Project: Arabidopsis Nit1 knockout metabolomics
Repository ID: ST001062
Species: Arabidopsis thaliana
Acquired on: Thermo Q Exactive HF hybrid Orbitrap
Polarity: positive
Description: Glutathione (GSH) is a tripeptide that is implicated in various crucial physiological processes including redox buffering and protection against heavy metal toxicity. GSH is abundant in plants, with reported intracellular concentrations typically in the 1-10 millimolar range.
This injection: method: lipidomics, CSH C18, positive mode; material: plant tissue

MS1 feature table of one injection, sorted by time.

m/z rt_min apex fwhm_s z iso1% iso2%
184.0737 5.15 1.3e6 4 - - -
304.2140 5.15 8.8e5 5 - - -
196.1488 5.16 4.3e6 4 2 13 -
196.3938 5.16 3.5e6 3 - - -
196.3996 5.16 2.2e6 3 - - -
922.6451 5.16 1.1e6 4 1 59 -
786.5072 5.16 6.6e5 3 - - -
784.1842 5.16 5.7e5 3 - - -
413.8021 5.17 9.8e5 8 2 66 -
806.5680 5.18 5.1e6 3 1 50 -
601.5195 5.18 1.6e6 3 1 39 -
341.3056 5.18 1.6e6 3 - - -
335.2587 5.18 1.5e6 3 - - -
547.4003 5.18 5.8e5 3 - - -
840.5876 5.18 5.6e6 3 1 56 18
814.5609 5.18 5.0e6 3 1 50 -
240.1613 5.18 7.5e5 2 - - -
895.5234 5.18 6.9e5 3 1 35 -
185.6314 5.18 6.7e5 3 - - -
822.6104 5.20 5.5e6 3 1 51 14
827.5648 5.20 1.9e6 2 1 62 -
764.5236 5.20 1.3e6 2 1 46 -
894.6220 5.20 1.1e6 3 1 43 -
165.0914 5.20 1.0e6 2 - - -
766.6224 5.20 9.3e5 3 - - -
801.5503 5.20 8.9e5 2 1 59 -
816.6507 5.20 8.8e5 5 1 65 -
643.5308 5.20 6.4e5 3 1 45 -
868.6447 5.20 5.6e5 4 - - -
580.4945 5.21 1.1e6 2 1 45 -
986.6798 5.21 1.1e6 3 1 50 -
892.6514 5.21 7.6e5 2 1 66 -
517.4864 5.21 7.3e5 2 - - -
478.3902 5.21 6.4e5 3 - - -
778.5974 5.22 6.3e5 3 1 69 -
886.5572 5.23 2.6e6 7 - - -
480.5510 5.23 1.9e6 4 1 38 -
767.5641 5.23 3.8e6 6 - - -
994.6297 5.23 1.1e6 6 - - -
836.6381 5.24 8.6e5 3 1 44 -
214.1011 5.27 1.3e6 11 - - -
214.0744 5.27 6.4e5 5 - - -
995.6332 5.28 9.9e5 6 1 51 -
771.5165 5.28 5.1e6 2 1 48 -
885.5546 5.28 4.8e6 7 - - -
906.5168 5.28 4.2e6 4 - - -
749.5345 5.28 3.1e6 5 1 34 -
826.5968 5.28 2.4e6 2 1 46 -
226.8767 5.28 2.3e6 6 2 37 -
227.1273 5.28 1.8e6 6 2 14 -
236.1680 5.28 1.7e6 24 - - -
800.6561 5.28 1.5e6 6 1 61 -
226.8839 5.28 1.5e6 6 2 33 -
227.1345 5.28 1.1e6 6 - - -
747.6114 5.28 9.9e5 6 1 62 -
922.5056 5.28 9.8e5 2 1 51 -
921.5032 5.28 9.2e5 2 - - -
193.1431 5.28 7.0e5 2 - - -
337.2743 5.28 6.4e5 2 - - -
191.0706 5.28 6.4e5 3 - - -
209.0810 5.28 6.3e5 4 - - -
805.6113 5.28 5.6e5 5 - - -
795.5719 5.28 5.6e5 2 - - -
953.5316 5.30 3.3e6 2 1 77 37
814.5607 5.30 1.4e6 3 - - -
575.5049 5.30 8.8e5 2 1 53 -
484.4519 5.30 8.0e5 3 1 50 -
281.1655 5.30 6.7e5 16 - - -
327.2900 5.30 6.5e5 2 - - -
697.4805 5.30 6.0e5 2 - - -
744.6002 5.30 5.7e5 2 - - -
704.5238 5.30 5.2e6 2 1 46 10
580.4943 5.30 3.4e6 3 1 44 10
905.5805 5.30 2.9e6 3 1 61 -
758.5702 5.30 2.7e6 5 1 47 -
887.5687 5.30 2.5e6 3 1 41 -
690.5085 5.30 2.2e6 6 1 55 17
746.5757 5.30 2.1e6 5 1 41 -
765.6187 5.30 1.7e6 6 1 51 20
601.5185 5.30 1.5e6 3 1 31 -
714.5075 5.30 1.4e6 5 1 40 -
794.5667 5.30 1.3e6 2 - - -
185.6367 5.30 1.2e6 3 - - -
695.4647 5.30 1.1e6 2 - - -
688.4919 5.30 8.2e5 3 1 28 -
673.4807 5.30 7.4e5 2 - - -
792.5626 5.30 7.0e5 6 1 48 -
585.4510 5.30 6.9e5 3 - - -
801.6128 5.30 6.3e5 3 - - -
797.5199 5.30 5.6e5 5 - - -
185.6314 5.31 1.7e6 3 - - -
606.5101 5.32 3.4e6 5 1 42 11
185.8822 5.32 8.2e5 3 - - -
800.6086 5.32 2.6e6 3 - - -
889.5121 5.32 2.3e6 3 1 78 47
756.5543 5.32 1.7e6 5 1 47 -
888.6320 5.32 1.3e6 3 1 50 20
156.1134 5.32 1.0e6 59 - - -
325.2210 5.32 9.3e5 9 - - -
611.4653 5.32 6.5e5 5 1 46 -
